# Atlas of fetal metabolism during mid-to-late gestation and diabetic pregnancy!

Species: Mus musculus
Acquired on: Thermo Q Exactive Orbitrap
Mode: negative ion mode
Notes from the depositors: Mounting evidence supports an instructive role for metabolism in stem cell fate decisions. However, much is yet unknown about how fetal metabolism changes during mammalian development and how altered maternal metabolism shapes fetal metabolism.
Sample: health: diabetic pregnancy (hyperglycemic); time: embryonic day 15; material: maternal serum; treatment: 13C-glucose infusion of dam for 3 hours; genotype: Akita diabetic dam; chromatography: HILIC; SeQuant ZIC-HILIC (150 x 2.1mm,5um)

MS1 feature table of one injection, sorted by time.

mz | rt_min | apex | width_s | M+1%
103.0021 | 10.22 | 3.7e4 | 369 | -
166.0494 | 10.22 | 2.4e4 | 54 | -
249.1489 | 10.22 | 2.3e4 | 16 | -
138.9689 | 10.27 | 2.3e5 | 16 | -
194.8975 | 10.27 | 1.9e5 | 10 | -
96.9833 | 10.27 | 1.5e5 | 13 | -
467.0259 | 10.27 | 1.4e5 | 22 | -
264.9415 | 10.27 | 1.3e5 | 10 | -
96.9697 | 10.27 | 1.2e5 | 16 | -
96.9628 | 10.27 | 1.2e5 | 16 | -
97.2627 | 10.27 | 8.5e4 | 22 | -
96.9454 | 10.27 | 7.2e4 | 13 | -
96.9545 | 10.27 | 7.1e4 | 26 | -
79.9551 | 10.27 | 4.8e4 | 19 | -
306.9964 | 10.27 | 3.9e4 | 13 | -
96.9521 | 10.27 | 3.2e4 | 16 | -
89.0412 | 10.27 | 2.9e4 | 363 | -
195.9254 | 10.33 | 3.7e5 | 16 | -
174.9357 | 10.33 | 3.6e5 | 19 | -
314.8757 | 10.33 | 3.0e5 | 19 | -
369.0038 | 10.33 | 2.5e5 | 32 | 14
307.0769 | 10.33 | 2.1e5 | 16 | -
118.9404 | 10.33 | 1.8e5 | 22 | -
176.9154 | 10.33 | 1.5e5 | 13 | -
97.9578 | 10.33 | 1.5e5 | 16 | -
388.8449 | 10.33 | 1.4e5 | 25 | -
254.8929 | 10.33 | 1.3e5 | 16 | -
218.9036 | 10.33 | 1.1e5 | 19 | -
232.8818 | 10.33 | 1.1e5 | 22 | -
406.0134 | 10.33 | 8.7e4 | 19 | -
336.8574 | 10.33 | 8.7e4 | 22 | -
252.9139 | 10.33 | 6.6e4 | 16 | -
131.0237 | 10.33 | 6.1e4 | 13 | -
388.9453 | 10.33 | 5.5e4 | 22 | -
606.9637 | 10.33 | 5.3e4 | 16 | -
182.9288 | 10.33 | 5.0e4 | 57 | -
116.0701 | 10.33 | 4.7e4 | 382 | -
899.0535 | 10.33 | 4.7e4 | 16 | -
304.9808 | 10.33 | 4.3e4 | 16 | -
432.9653 | 10.33 | 3.8e4 | 22 | -
389.1582 | 10.33 | 3.7e4 | 19 | -
525.9296 | 10.33 | 3.0e4 | 16 | -
367.0085 | 10.33 | 3.0e4 | 22 | -
466.9703 | 10.33 | 2.9e4 | 13 | -
282.9516 | 10.33 | 2.3e4 | 13 | -
151.0383 | 10.33 | 2.2e4 | 258 | -
720.0846 | 10.33 | 1.8e4 | 22 | -
508.9964 | 10.38 | 5.3e5 | 22 | 13
194.9560 | 10.38 | 2.0e5 | 16 | -
389.2528 | 10.38 | 2.0e5 | 25 | -
96.9841 | 10.38 | 1.6e5 | 16 | -
96.9481 | 10.38 | 1.6e5 | 19 | -
194.9973 | 10.38 | 1.5e5 | 16 | -
115.0020 | 10.38 | 1.4e5 | 195 | -
388.9584 | 10.38 | 1.1e5 | 25 | -
96.9620 | 10.38 | 1.1e5 | 16 | -
183.9975 | 10.38 | 1.0e5 | 35 | -
254.9027 | 10.38 | 9.8e4 | 25 | -
96.9340 | 10.38 | 9.6e4 | 19 | -
308.0467 | 10.38 | 8.7e4 | 32 | -
194.8562 | 10.38 | 8.3e4 | 19 | -
405.0441 | 10.38 | 7.4e4 | 13 | -
628.9455 | 10.38 | 7.0e4 | 16 | -
524.9717 | 10.38 | 6.5e4 | 22 | -
413.0064 | 10.38 | 5.3e4 | 25 | -
224.0816 | 10.38 | 3.3e4 | 25 | -
368.0075 | 10.38 | 2.5e4 | 19 | -
503.9805 | 10.38 | 2.1e4 | 13 | -
85.0028 | 10.38 | 2.0e4 | 357 | -
217.9073 | 10.38 | 2.0e4 | 16 | -
134.9144 | 10.38 | 1.6e4 | 13 | -
132.9656 | 10.38 | 1.4e4 | 353 | -
176.0178 | 10.43 | 3.7e5 | 19 | 21
135.0192 | 10.43 | 8.1e4 | 16 | -
801.0926 | 10.43 | 7.4e4 | 35 | 33
258.9902 | 10.43 | 7.0e4 | 19 | -
90.0261 | 10.43 | 6.2e4 | 326 | -
442.0150 | 10.43 | 6.1e4 | 16 | -
173.0678 | 10.43 | 5.9e4 | 12 | -
173.0148 | 10.43 | 4.3e4 | 12 | -
291.0413 | 10.43 | 3.8e4 | 16 | -
530.9798 | 10.43 | 3.0e4 | 22 | -
394.9652 | 10.43 | 2.8e4 | 16 | -
921.0392 | 10.43 | 2.6e4 | 25 | -
505.9856 | 10.43 | 2.4e4 | 47 | -
218.9122 | 10.43 | 2.3e4 | 13 | -
275.0165 | 10.43 | 2.2e4 | 16 | -
110.0232 | 10.43 | 1.6e4 | 349 | -
411.0301 | 10.48 | 5.2e5 | 35 | 12
85.0278 | 10.48 | 2.9e5 | 28 | -
131.0243 | 10.48 | 2.1e5 | 16 | -
182.9902 | 10.48 | 1.4e5 | 67 | -
98.9652 | 10.48 | 6.6e4 | 366 | -
86.0311 | 10.48 | 5.2e4 | 16 | -
184.9874 | 10.48 | 4.9e4 | 89 | -
216.9174 | 10.48 | 4.6e4 | 9 | -
823.0706 | 10.48 | 4.2e4 | 29 | -
433.0113 | 10.48 | 3.7e4 | 16 | -
570.9992 | 10.48 | 2.0e4 | 19 | -
96.9781 | 10.48 | 1.9e4 | 79 | -
474.9209 | 10.48 | 1.4e4 | 16 | -
817.0627 | 10.48 | 1.3e4 | 32 | -
113.0135 | 10.54 | 1.4e5 | 16 | -
172.9811 | 10.54 | 3.8e4 | 16 | -
87.0345 | 10.54 | 2.3e4 | 22 | -
314.8848 | 10.54 | 1.7e4 | 19 | -
129.0002 | 10.54 | 1.6e4 | 12 | -
137.0339 | 10.54 | 1.5e4 | 16 | -
191.0004 | 10.59 | 1.4e5 | 35 | -
362.9173 | 10.59 | 5.1e4 | 16 | -
128.0700 | 10.59 | 2.5e4 | 25 | -
118.9026 | 10.59 | 1.7e4 | 154 | -
87.0070 | 10.64 | 5.5e5 | 19 | -
310.9677 | 10.64 | 3.4e5 | 16 | 26
113.0137 | 10.64 | 2.9e5 | 16 | -
264.9508 | 10.64 | 2.8e5 | 32 | 15
372.9688 | 10.64 | 2.7e5 | 35 | 24
217.0144 | 10.64 | 2.0e5 | 19 | 24
406.9903 | 10.64 | 1.7e5 | 13 | -
293.9960 | 10.64 | 1.6e5 | 28 | 16
182.8964 | 10.64 | 1.5e5 | 123 | -
88.0103 | 10.64 | 1.3e5 | 16 | -
147.0281 | 10.64 | 1.1e5 | 28 | -
114.0172 | 10.64 | 9.7e4 | 25 | -
407.9938 | 10.64 | 8.8e4 | 16 | -
267.9611 | 10.64 | 8.0e4 | 32 | -
95.0045 | 10.64 | 7.6e4 | 13 | -
371.9727 | 10.64 | 6.6e4 | 32 | -
86.0310 | 10.64 | 6.0e4 | 13 | -
216.0186 | 10.64 | 5.3e4 | 16 | -
427.0055 | 10.64 | 5.2e4 | 35 | -
408.9971 | 10.64 | 5.2e4 | 13 | -
421.0004 | 10.64 | 4.6e4 | 13 | -
154.9968 | 10.64 | 4.6e4 | 19 | -
338.9868 | 10.64 | 4.1e4 | 19 | -
557.0395 | 10.64 | 3.9e4 | 41 | -
374.9576 | 10.64 | 3.6e4 | 19 | -
625.0407 | 10.64 | 3.6e4 | 16 | -
298.0016 | 10.64 | 3.4e4 | 35 | -
84.0201 | 10.64 | 3.1e4 | 16 | -
130.9969 | 10.64 | 3.1e4 | 19 | -
798.1817 | 10.64 | 3.0e4 | 31 | -
326.9416 | 10.64 | 2.9e4 | 16 | -
408.9433 | 10.64 | 2.8e4 | 16 | -
507.0529 | 10.64 | 2.6e4 | 38 | -
94.9905 | 10.64 | 2.5e4 | 53 | -
157.0489 | 10.64 | 2.5e4 | 359 | -
131.0698 | 10.64 | 1.9e4 | 327 | -
144.0649 | 10.64 | 1.6e4 | 177 | -
163.0596 | 10.64 | 1.5e4 | 98 | -
405.0266 | 10.70 | 4.9e5 | 13 | -
483.1079 | 10.70 | 3.6e5 | 35 | 38
191.0297 | 10.70 | 3.0e5 | 19 | -
213.0002 | 10.70 | 2.8e5 | 25 | -
406.0303 | 10.70 | 2.4e5 | 16 | -
191.9951 | 10.70 | 1.9e5 | 22 | -
192.0908 | 10.70 | 1.7e5 | 22 | -
191.0035 | 10.70 | 1.6e5 | 13 | -
191.0353 | 10.70 | 1.5e5 | 16 | -
407.0333 | 10.70 | 1.4e5 | 16 | -
603.0653 | 10.70 | 1.1e5 | 25 | 39
182.9711 | 10.70 | 9.8e4 | 90 | -
192.9975 | 10.70 | 9.5e4 | 22 | -
193.0943 | 10.70 | 8.5e4 | 19 | -
88.0101 | 10.70 | 8.3e4 | 19 | -
192.0335 | 10.70 | 8.1e4 | 22 | -
408.0366 | 10.70 | 7.7e4 | 16 | -
175.0233 | 10.70 | 7.5e4 | 19 | -
425.0012 | 10.70 | 5.7e4 | 13 | 38
115.0384 | 10.70 | 4.7e4 | 379 | -
697.1153 | 10.70 | 4.7e4 | 16 | -
521.0630 | 10.70 | 3.9e4 | 41 | -
719.0948 | 10.70 | 3.9e4 | 57 | -
128.0099 | 10.70 | 3.8e4 | 13 | -
194.0992 | 10.70 | 3.7e4 | 22 | -
503.0026 | 10.70 | 3.6e4 | 13 | -
402.1054 | 10.70 | 3.6e4 | 19 | -
103.0133 | 10.70 | 3.5e4 | 370 | -
797.1791 | 10.70 | 3.3e4 | 35 | -
111.0378 | 10.70 | 2.7e4 | 19 | -
205.1584 | 10.70 | 2.7e4 | 261 | -
148.0316 | 10.70 | 2.2e4 | 13 | -
694.1944 | 10.70 | 1.9e4 | 16 | -
88.0024 | 10.70 | 1.5e4 | 94 | -
127.0385 | 10.70 | 1.5e4 | 38 | -
505.0901 | 10.75 | 3.3e5 | 32 | 39
191.9912 | 10.75 | 2.1e5 | 22 | -
192.9940 | 10.75 | 1.0e5 | 22 | -
191.0393 | 10.75 | 8.4e4 | 25 | -
214.0035 | 10.75 | 8.2e4 | 25 | -
189.1235 | 10.75 | 7.5e4 | 19 | -
310.9770 | 10.75 | 6.4e4 | 22 | 28
234.9824 | 10.75 | 4.7e4 | 25 | -
193.9975 | 10.75 | 4.5e4 | 22 | -
450.9457 | 10.75 | 3.9e4 | 22 | -
250.9850 | 10.75 | 3.3e4 | 32 | -
89.0137 | 10.75 | 3.0e4 | 19 | -
110.9939 | 10.75 | 3.0e4 | 22 | -
330.9508 | 10.75 | 2.6e4 | 12 | -
213.0770 | 10.75 | 2.5e4 | 332 | -
